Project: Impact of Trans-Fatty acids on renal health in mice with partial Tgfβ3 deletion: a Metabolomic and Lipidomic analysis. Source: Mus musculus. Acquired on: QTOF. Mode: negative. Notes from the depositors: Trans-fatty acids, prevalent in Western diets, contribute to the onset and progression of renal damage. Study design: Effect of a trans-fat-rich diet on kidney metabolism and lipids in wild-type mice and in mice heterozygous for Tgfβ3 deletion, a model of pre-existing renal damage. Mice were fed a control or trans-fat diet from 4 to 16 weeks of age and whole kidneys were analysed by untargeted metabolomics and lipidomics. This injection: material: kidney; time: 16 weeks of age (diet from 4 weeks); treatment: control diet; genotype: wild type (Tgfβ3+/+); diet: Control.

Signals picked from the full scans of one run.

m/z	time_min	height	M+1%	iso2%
300.937	7.47	9.7e2	-	-
726.120	7.52	1.2e3	-	-
221.974	7.54	9.6e2	-	-
187.941	7.54	8.8e2	-	-
433.966	7.56	1.2e3	-	-
176.952	7.57	1.1e3	-	-
237.020	7.62	1.3e3	-	-
376.950	7.62	1.2e3	-	-
119.010	7.64	1.0e3	-	-
431.045	7.66	9.5e2	-	-
327.959	7.69	9.1e2	-	-
282.011	7.71	1.8e3	-	-
504.067	7.74	9.3e2	-	-
299.936	7.76	3.2e3	-	-
221.976	7.76	1.0e3	-	-
352.867	7.79	1.4e3	-	-
225.917	7.82	1.3e3	-	-
747.045	7.84	9.6e2	-	-
370.003	7.86	2.2e3	-	-
241.058	7.86	8.9e2	-	-
330.953	7.87	1.9e3	-	-
164.895	7.87	1.0e3	-	-
68.996	7.89	8.9e2	-	-
180.917	7.92	1.6e3	-	-
579.390	7.94	1.2e3	-	-
289.907	8.01	1.0e3	-	-
151.895	8.01	8.8e2	-	-
152.898	8.02	9.1e2	-	-
196.970	8.04	1.3e3	-	-
431.003	8.04	9.5e2	-	-
522.993	8.06	1.1e3	-	-
202.930	8.07	1.0e3	-	-
176.953	8.09	9.7e2	-	-
450.972	8.12	9.2e2	-	-
371.958	8.14	9.2e2	-	-
152.901	8.22	9.0e2	-	-
151.897	8.31	9.2e2	-	-
804.068	8.31	8.9e2	-	-
202.929	8.32	9.3e2	-	-
289.905	8.37	9.6e2	-	-
